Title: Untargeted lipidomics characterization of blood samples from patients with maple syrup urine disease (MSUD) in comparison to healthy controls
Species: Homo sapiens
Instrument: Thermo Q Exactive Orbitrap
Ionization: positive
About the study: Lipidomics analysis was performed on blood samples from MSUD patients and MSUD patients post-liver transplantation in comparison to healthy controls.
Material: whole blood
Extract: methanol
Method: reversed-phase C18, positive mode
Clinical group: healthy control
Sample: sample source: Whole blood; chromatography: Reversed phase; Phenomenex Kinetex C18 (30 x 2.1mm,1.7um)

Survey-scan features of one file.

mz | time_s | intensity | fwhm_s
255.1954 | 249 | 1.9e4 | 8
158.1733 | 249 | 1.8e4 | 14
472.3568 | 250 | 8.0e4 | 58
458.3407 | 250 | 5.9e4 | 56
478.3713 | 250 | 2.4e4 | 37
193.0065 | 250 | 2.1e4 | 64
171.0653 | 250 | 2.1e4 | 38
551.4713 | 250 | 1.9e4 | 41
229.1073 | 251 | 2.5e4 | 37
198.1126 | 251 | 2.1e4 | 42
156.1021 | 251 | 1.9e4 | 14
279.2318 | 251 | 1.8e4 | 9
232.1735 | 251 | 1.8e4 | 12
150.0268 | 251 | 1.7e4 | 18
316.1941 | 254 | 2.7e4 | 62
330.2097 | 255 | 9.9e4 | 66
477.3694 | 255 | 3.4e4 | 62
809.5871 | 255 | 2.2e4 | 20
552.4840 | 255 | 2.0e4 | 12
196.0639 | 257 | 4.2e4 | 70
209.2013 | 257 | 3.4e4 | 72
394.2225 | 257 | 3.4e4 | 63
474.3803 | 257 | 2.7e4 | 62
441.2977 | 257 | 2.5e4 | 42
211.1441 | 257 | 2.4e4 | 41
216.1596 | 257 | 2.1e4 | 30
590.3902 | 257 | 2.0e4 | 8
344.2255 | 258 | 1.3e5 | 67
359.2441 | 258 | 3.0e4 | 62
558.4025 | 258 | 2.6e4 | 34
922.6670 | 258 | 2.4e4 | 17
771.6022 | 258 | 2.4e4 | 35
265.1429 | 258 | 2.2e4 | 35
540.4468 | 258 | 2.2e4 | 41
271.1540 | 258 | 2.0e4 | 39
416.2150 | 258 | 1.9e4 | 31
399.3586 | 258 | 1.9e4 | 30
139.0391 | 258 | 1.7e4 | 9
486.3725 | 259 | 6.4e4 | 58
450.3578 | 259 | 6.3e4 | 68
